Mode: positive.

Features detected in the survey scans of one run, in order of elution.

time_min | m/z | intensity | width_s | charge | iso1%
11.96 | 486.144 | 1.9e1 | 4 | - | -
11.97 | 111.520 | 3.4e1 | 26 | - | -
11.97 | 498.389 | 5.5e1 | 9 | - | -
11.97 | 110.018 | 3.3e1 | 47 | - | -
11.97 | 184.988 | 2.9e1 | 6 | - | -
11.97 | 556.441 | 1.9e1 | 4 | - | -
11.97 | 573.447 | 1.6e1 | 3 | - | -
11.98 | 261.222 | 5.6e1 | 7 | - | -
11.98 | 547.366 | 1.3e1 | 6 | - | -
11.99 | 467.358 | 4.4e1 | 3 | - | -
11.99 | 512.409 | 4.4e1 | 13 | - | -
11.99 | 186.964 | 3.4e1 | 7 | - | -
11.99 | 438.366 | 2.0e1 | 4 | - | -
12.00 | 507.273 | 5.1e1 | 3 | - | -
12.00 | 455.376 | 2.2e1 | 4 | - | -
12.01 | 322.299 | 3.3e1 | 6 | - | -
12.01 | 660.463 | 1.9e1 | 3 | - | -
12.01 | 529.236 | 1.4e1 | 3 | - | -
12.02 | 459.325 | 2.6e1 | 5 | - | -
12.02 | 309.208 | 1.6e1 | 5 | - | -
12.02 | 313.244 | 6.4e1 | 10 | - | -
12.02 | 139.989 | 4.6e1 | 31 | - | -
12.02 | 371.278 | 2.7e1 | 4 | - | -
12.02 | 573.428 | 1.9e1 | 6 | - | -
12.03 | 425.368 | 4.5e1 | 5 | 1 | 20
12.03 | 411.348 | 2.9e1 | 4 | - | -
12.04 | 381.330 | 4.9e1 | 4 | - | -
12.04 | 113.964 | 3.7e1 | 8 | - | -
12.04 | 522.280 | 1.7e1 | 3 | - | -
12.05 | 358.261 | 3.3e1 | 5 | - | -
12.05 | 533.355 | 2.6e1 | 7 | - | -
12.05 | 577.381 | 1.3e1 | 7 | - | -
12.06 | 459.332 | 3.1e1 | 7 | - | -
12.06 | 469.380 | 2.2e1 | 2 | - | -
12.06 | 507.264 | 1.8e1 | 4 | - | -
12.06 | 417.262 | 1.5e1 | 6 | - | -
12.07 | 241.887 | 1.8e1 | 8 | - | -
12.07 | 130.965 | 1.7e1 | 7 | - | -
12.07 | 100.009 | 1.4e1 | 3 | - | -
12.08 | 358.268 | 2.9e1 | 5 | - | -
